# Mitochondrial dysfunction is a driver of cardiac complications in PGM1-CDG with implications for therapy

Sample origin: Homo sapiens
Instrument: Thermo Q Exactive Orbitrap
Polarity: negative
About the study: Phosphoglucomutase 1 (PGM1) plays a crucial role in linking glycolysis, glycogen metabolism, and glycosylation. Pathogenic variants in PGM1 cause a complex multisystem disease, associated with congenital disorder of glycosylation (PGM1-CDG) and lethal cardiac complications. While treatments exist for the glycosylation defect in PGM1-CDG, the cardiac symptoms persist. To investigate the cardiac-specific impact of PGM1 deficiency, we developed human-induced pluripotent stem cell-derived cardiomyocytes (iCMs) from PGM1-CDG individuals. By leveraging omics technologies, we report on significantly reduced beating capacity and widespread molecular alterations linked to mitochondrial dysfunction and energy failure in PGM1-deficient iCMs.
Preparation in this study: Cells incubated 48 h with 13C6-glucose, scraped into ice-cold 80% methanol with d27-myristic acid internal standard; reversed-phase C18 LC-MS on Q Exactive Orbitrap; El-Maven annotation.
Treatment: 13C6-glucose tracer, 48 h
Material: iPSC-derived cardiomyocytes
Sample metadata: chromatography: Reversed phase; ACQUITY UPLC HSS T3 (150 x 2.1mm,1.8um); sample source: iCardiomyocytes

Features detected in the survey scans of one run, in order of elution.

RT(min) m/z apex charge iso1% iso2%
4.72 141.017 1.2e7 - - -
4.72 115.921 2.9e6 - - -
4.76 212.075 1.5e7 - - -
4.80 141.017 1.1e7 - - -
4.93 141.017 1.2e7 - - -
4.93 115.921 3.0e6 - - -
4.94 212.075 1.4e7 - - -
4.94 156.013 2.4e6 - - -
5.10 116.929 1.0e7 - - -
5.10 119.035 4.0e6 - - -
5.19 212.075 1.4e7 - - -
5.19 115.921 2.9e6 - - -
5.19 146.046 1.8e6 - - -
5.22 116.929 1.1e7 - - -
5.22 115.921 3.0e6 - - -
5.27 119.035 4.2e6 - - -
5.30 146.046 2.3e6 - - -
5.30 194.049 5.8e5 - - -
5.31 132.013 4.9e5 1 10 -
5.34 148.053 2.7e6 - - -
5.34 115.921 2.6e6 - - -
5.34 156.013 2.1e6 - - -
5.39 116.929 9.8e6 - - -
5.42 116.929 1.1e7 - - -
5.42 115.921 2.8e6 - - -
5.43 221.958 2.1e6 - - -
5.44 119.035 4.0e6 - - -
5.45 148.053 3.3e6 - - -
5.45 121.030 2.0e6 - - -
5.46 155.002 3.0e6 - - -
5.49 177.968 1.2e6 - - -
5.52 119.035 4.1e6 - - -
5.52 148.053 3.4e6 - - -
5.59 116.929 1.0e7 - - -
5.62 116.929 1.1e7 - - -
5.66 116.929 1.1e7 - - -
5.66 115.921 2.7e6 - - -
5.67 119.035 5.2e6 - - -
5.70 148.053 3.6e6 - - -
5.72 116.929 1.1e7 - - -
5.74 222.956 5.0e5 - - -
5.77 148.053 4.2e6 - - -
5.80 164.072 7.6e6 - - -
5.84 141.017 1.4e7 - - -
5.84 115.921 3.0e6 - - -
5.84 99.009 5.7e5 - - -
5.86 164.072 1.5e7 1 10 -
5.86 246.075 9.4e5 1 12 -
5.87 341.031 1.5e6 1 13 -
5.87 340.033 7.2e5 1 13 41
5.93 148.053 6.1e6 - - -
5.93 149.056 3.6e6 - - -
5.96 146.046 6.4e6 - - -
6.04 318.974 8.3e5 - - -
6.07 141.017 1.3e7 - - -
6.08 116.929 1.4e7 - - -
6.08 146.046 7.3e6 - - -
6.08 149.056 4.2e6 - - -
6.09 160.062 5.4e6 1 6 -
6.10 116.929 1.5e7 - - -
6.10 182.043 5.7e5 - - -
6.13 116.929 1.4e7 - - -
6.14 119.035 4.2e6 - - -
6.16 302.963 7.4e5 - - -
6.17 119.035 4.8e6 - - -
6.18 116.929 1.4e7 - - -
6.18 148.053 7.9e6 - - -
6.18 146.046 7.8e6 - - -
6.18 147.049 3.6e6 - - -
6.19 316.978 2.1e6 - - -
6.19 271.940 1.9e6 - - -
6.19 220.960 1.4e6 - - -
6.19 213.908 9.3e5 - - -
6.19 303.961 9.2e5 1 10 -
6.19 300.127 8.4e5 - - -
6.20 317.976 2.6e6 - - -
6.20 208.950 2.4e6 - - -
6.21 141.017 1.4e7 - - -
6.21 115.921 2.9e6 - - -
6.21 127.001 2.1e6 1 4 -
6.21 223.020 6.4e5 - - -
6.22 116.929 1.5e7 - - -
6.22 149.056 5.1e6 - - -
6.22 119.035 5.1e6 - - -
6.27 116.929 1.5e7 - - -
6.30 94.981 5.3e5 - - -
6.31 147.049 6.2e6 - - -
6.32 149.056 7.5e6 - - -
6.32 150.059 5.4e6 - - -
6.33 151.063 2.8e6 - - -
6.36 147.049 1.1e7 - - -
6.37 116.929 1.5e7 - - -
6.37 119.035 4.3e6 - - -
6.39 116.929 1.4e7 - - -
6.39 150.059 1.3e7 - - -
6.40 151.063 7.7e6 - - -
6.40 130.042 2.4e6 - - -
6.42 141.017 1.1e7 - - -
6.42 265.994 5.8e5 - - -
6.43 151.063 1.0e7 - - -
6.43 263.993 9.4e5 - - -
6.43 247.978 8.6e5 - - -
6.44 128.035 4.3e6 - - -
6.45 115.921 3.2e6 - - -
6.46 130.042 3.8e6 - - -
6.48 151.063 1.2e7 1 2 -
6.48 354.029 5.2e5 - - -
6.48 352.022 5.0e5 - - -
6.49 128.035 5.3e6 - - -
6.49 104.063 1.8e6 - - -
6.49 245.971 1.1e6 - - -
6.49 317.087 9.6e5 - - -
6.49 105.066 8.0e5 - - -
6.49 248.981 6.7e5 - - -
6.50 212.075 9.0e6 - - -
6.50 130.042 4.6e6 - - -
6.50 131.045 2.6e6 - - -
6.50 129.039 2.3e6 - - -
6.50 132.049 1.9e6 - - -
6.50 247.978 1.1e6 - - -
6.50 133.052 8.6e5 - - -
6.50 320.097 7.9e5 - - -
6.50 194.906 7.6e5 - - -
6.50 183.971 5.5e5 - - -
6.51 151.063 1.2e7 - - -
6.51 318.090 8.3e5 - - -
6.51 246.974 5.3e5 - - -
6.52 191.020 5.3e5 - - -
6.52 321.100 5.2e5 - - -
6.53 119.035 4.4e6 - - -
6.53 103.059 3.2e6 - - -
6.53 319.094 9.4e5 - - -
6.54 102.056 3.7e6 - - -
6.55 114.056 2.3e6 - - -
6.55 169.031 4.9e5 - - -
6.56 116.929 1.3e7 - - -
6.57 262.984 1.1e6 - - -
6.57 261.986 8.9e5 - - -
6.57 230.055 7.6e5 - - -
6.57 171.038 5.5e5 - - -
6.57 264.996 5.1e5 - - -
6.60 147.049 1.8e7 - - -
6.60 141.017 9.6e6 - - -
6.62 228.049 7.8e5 - - -
6.65 264.991 1.1e6 - - -
6.66 168.028 1.0e6 - - -
6.66 170.035 9.5e5 - - -
6.66 263.988 5.1e5 - - -
6.68 141.017 1.2e7 - - -
6.68 119.035 5.3e6 - - -
6.70 116.929 1.4e7 - - -
6.72 134.037 1.9e6 - - -
6.76 119.035 5.9e6 - - -
6.77 132.030 8.7e6 - - -
6.80 116.929 1.8e7 - - -
6.82 133.034 3.6e6 - - -
6.85 155.002 5.2e6 - - -
6.93 135.040 4.4e6 - - -
6.94 214.033 1.1e6 - - -
6.95 116.929 1.8e7 - - -
6.95 132.030 1.7e7 - - -
6.96 134.037 6.3e6 - - -
6.97 133.034 5.4e6 - - -
6.98 247.971 7.9e5 - - -
6.98 88.040 6.4e5 - - -
6.99 136.044 1.7e6 - - -
7.03 155.002 5.9e6 - - -
7.04 248.969 1.1e6 - - -
7.11 114.056 2.2e6 - - -
7.20 177.968 1.3e6 - - -
7.21 222.956 5.0e5 - - -
7.22 174.955 7.1e5 - - -
7.29 119.035 6.0e6 - - -
7.29 115.921 4.8e6 - - -
7.34 302.963 1.1e6 - - -
7.38 271.940 4.1e6 - - -
7.38 353.943 6.7e5 - - -
7.39 87.045 3.4e6 - - -
7.39 184.896 6.4e5 - - -
7.39 98.061 5.2e5 - - -
7.48 280.176 7.0e5 1 16 -
7.50 221.958 2.2e6 - - -
7.50 303.961 1.5e6 1 8 -
7.51 354.176 5.1e5 - - -
7.58 140.108 2.2e6 - - -
7.64 270.942 8.2e5 - - -
7.66 119.035 5.4e6 - - -
7.67 322.186 2.2e6 - - -
7.73 96.970 9.4e6 - - -
7.77 214.906 5.2e5 - - -
7.80 115.921 6.5e6 1 3 -
7.81 300.127 2.2e6 - - -
7.82 96.970 1.0e7 - - -
7.82 127.001 4.2e6 - - -
7.82 235.978 2.2e6 - - -
7.82 175.962 6.3e5 - - -
7.82 156.001 5.6e5 - - -
7.83 236.971 1.3e7 - - -
7.83 240.968 5.2e5 - - -
7.84 85.030 5.7e5 - - -
7.86 237.974 8.9e5 - - -
7.86 186.885 6.1e5 - - -
7.86 306.192 5.7e5 - - -
7.86 176.093 5.2e5 - - -
7.87 208.950 5.0e6 - - -
7.87 273.038 2.4e6 - - -
7.87 290.953 1.0e6 - - -
7.87 207.952 8.2e5 - - -
7.87 279.058 5.1e5 - - -
7.87 294.913 4.9e5 - - -
7.91 96.970 1.0e7 - - -
7.92 547.122 8.0e5 - - -
7.94 425.080 5.0e5 1 27 -
7.95 94.981 2.0e6 - - -
7.95 75.009 1.7e6 - - -
7.95 262.166 1.5e6 - - -
7.95 154.087 7.8e5 - - -
7.95 72.993 5.2e5 - - -
7.96 115.921 7.9e6 - - -
8.04 171.028 5.6e5 - - -
8.05 240.871 8.1e5 - - -
8.05 280.168 7.3e5 - - -
8.05 159.894 7.0e5 - - -
8.05 156.895 5.5e5 - - -
8.06 295.911 9.3e5 - - -
8.06 335.078 7.2e5 1 15 -
8.06 318.979 5.6e5 - - -
8.08 222.015 7.4e5 - - -
8.09 96.970 1.2e7 - - -
8.09 299.006 7.9e5 - - -
8.09 305.023 6.6e5 - - -
8.09 401.130 5.6e5 - - -
8.10 445.053 2.2e6 1 14 -
8.10 399.979 1.2e6 - - -
8.10 238.870 5.6e5 - - -
8.10 130.087 5.0e5 - - -
8.11 236.971 1.4e7 - - -
8.11 155.002 1.1e7 - - -
8.11 317.976 7.1e6 - - -
8.11 158.119 6.9e6 1 8 -
8.11 316.978 5.0e6 - - -
8.11 178.973 3.3e6 - - -
8.11 213.908 2.7e6 - - -
8.11 185.043 2.3e6 1 8 -
8.11 238.969 2.0e6 - - -
8.11 318.974 1.9e6 - - -
8.11 212.910 1.4e6 - - -
8.11 172.958 1.0e6 - - -
8.11 174.947 5.7e5 - - -
8.12 217.003 4.6e6 1 7 -
8.12 121.030 4.1e6 - - -
8.12 122.025 3.3e6 - - -
8.12 140.012 3.2e6 - - -
8.12 218.140 2.2e6 - - -
8.12 156.991 1.1e6 - - -
8.12 147.020 1.0e6 - - -
8.12 118.927 9.7e5 - - -
8.12 355.932 4.9e5 - - -
8.13 115.921 8.5e6 - - -
8.13 103.040 7.6e6 1 4 -
8.13 174.114 1.0e6 - - -
8.13 218.981 6.9e5 - - -
8.14 240.122 7.5e5 - - -
8.14 237.871 5.7e5 - - -
8.15 267.072 6.4e5 - - -
8.15 260.975 6.0e5 - - -
8.15 234.872 5.1e5 - - -
8.16 398.982 1.0e6 - - -
8.16 219.979 6.9e5 - - -
8.17 96.970 1.2e7 - - -
8.17 162.894 9.4e5 - - -
8.18 87.009 3.2e6 1 4 -
8.18 223.020 3.0e6 - - -
8.18 201.026 2.0e6 - - -
8.18 145.062 1.5e6 - - -
8.18 169.012 1.0e6 - - -
8.19 96.970 1.3e7 - - -
8.19 100.934 1.9e6 - - -
8.19 99.926 1.5e6 - - -
8.20 160.893 6.6e5 - - -
8.22 96.970 1.3e7 - - -
8.25 115.921 1.0e7 - - -
8.25 116.921 1.1e6 - - -
8.25 117.929 3.8e6 - - -
8.25 114.934 1.8e6 - - -
8.25 132.924 1.3e6 - - -
8.25 300.139 7.5e5 - - -
8.25 316.121 4.9e5 - - -
8.26 96.970 1.4e7 - - -
8.27 184.906 7.7e5 - - -
8.27 292.934 6.4e5 - - -
8.28 187.885 3.3e6 - - -
8.30 165.837 4.0e6 - - -
8.30 293.932 2.1e6 1 7 33
8.30 160.999 6.0e5 - - -
8.31 211.929 6.7e6 - - -
8.31 298.142 2.4e6 - - -
8.32 134.895 9.5e6 - - -
8.34 213.926 2.3e6 - - -
8.35 165.837 6.8e6 - - -
8.35 187.885 5.0e6 1 2 63
8.35 116.973 3.0e6 - - -
8.35 130.957 2.1e6 - - -
8.35 128.872 1.3e6 - - -
8.35 118.970 1.1e6 - - -
8.35 132.954 8.8e5 - - -
8.35 191.879 4.9e5 - - -
8.36 210.931 5.4e6 1 5 5
8.36 130.944 3.9e6 - - -
8.36 214.924 9.4e5 - - -
8.39 94.925 1.8e6 - - -
8.39 234.085 8.9e5 - - -
8.40 194.095 1.5e6 - - -
8.40 130.869 7.5e5 - - -
8.41 212.927 1.6e6 - - -
8.44 92.928 2.3e6 - - -
8.44 272.155 1.9e6 - - -
8.44 232.087 1.3e6 1 9 -
8.45 136.892 8.7e6 - - -
8.46 163.840 8.2e6 - - -
8.46 167.834 2.5e6 - - -
8.46 274.152 1.2e6 - - -
8.47 212.928 9.9e5 - - -
8.47 168.832 7.0e5 - - -
8.49 136.892 1.0e7 - - -
8.49 127.874 4.0e6 - - -
8.49 188.884 1.1e6 - - -
8.50 164.839 4.3e6 - - -
8.50 186.887 2.0e6 - - -
8.50 166.835 1.8e6 - - -
8.52 70.946 7.9e6 - - -
8.52 165.837 7.9e6 - - -
8.52 162.843 5.2e6 - - -
8.52 129.871 2.3e6 - - -
8.52 129.869 1.5e6 - - -
8.52 166.837 1.3e6 - - -
8.52 131.866 1.0e6 - - -
8.52 190.879 5.1e5 - - -
8.52 196.092 4.9e5 - - -
8.53 139.043 6.8e5 - - -
8.54 136.892 1.3e7 - - -
8.54 72.943 7.5e6 - - -
8.54 180.860 5.4e5 - - -
8.56 70.946 8.7e6 - - -
8.56 216.093 1.8e6 1 10 68
8.56 135.030 7.0e5 - - -
8.58 70.946 9.2e6 - - -
8.58 72.943 8.8e6 - - -
8.58 164.838 1.2e6 - - -
8.60 116.929 1.2e7 - - -
8.62 187.885 3.1e6 - - -
8.63 115.921 7.5e6 - - -
8.65 132.946 8.9e6 - - -
8.65 78.959 3.7e6 - - -
8.68 132.946 1.2e7 - - -
8.68 182.005 6.6e5 - - -
8.70 78.959 4.9e6 - - -
8.70 214.113 6.3e5 - - -
8.71 70.946 1.2e7 - - -
8.71 115.921 7.3e6 - - -
8.71 245.043 4.1e6 1 8 -
8.71 146.028 1.8e6 - - -
8.71 248.053 9.8e5 - - -
8.72 202.095 7.0e6 - - -
8.72 251.063 1.1e6 - - -
8.73 132.900 3.8e6 - - -
8.73 164.839 3.4e6 - - -
8.74 197.808 1.2e7 - - -
8.74 195.811 8.9e6 - - -
8.75 135.895 9.4e6 - - -
8.75 204.088 8.1e5 - - -
8.76 115.921 7.1e6 - - -
8.76 225.840 2.0e6 - - -
8.76 227.838 1.3e6 - - -
8.78 116.929 6.4e6 - - -
8.78 189.864 1.3e6 - - -
8.79 197.808 1.3e7 - - -
8.79 176.936 1.2e7 - - -
8.79 135.895 1.0e7 1 5 -
8.79 195.811 9.6e6 - - -
8.79 196.895 7.3e6 - - -
8.79 199.805 5.8e6 - - -
8.79 132.900 4.8e6 - - -
8.79 399.948 1.7e6 1 23 59
8.80 153.869 2.0e6 - - -
8.80 174.947 6.1e5 - - -
8.80 150.890 5.8e5 - - -
8.81 155.866 1.3e6 - - -
8.82 78.959 1.6e7 - - -
8.84 137.892 3.6e6 - - -
8.84 197.895 1.3e6 1 12 -
8.84 706.812 6.0e5 - - -
8.84 447.818 4.9e5 - - -
8.84 194.941 4.9e5 - - -
8.86 196.895 1.1e7 - - -
8.86 390.899 7.3e6 - - -
8.86 488.877 3.3e6 - - -
8.86 586.855 1.7e6 - - -
8.87 135.895 1.1e7 - - -
8.87 158.925 1.4e6 - - -
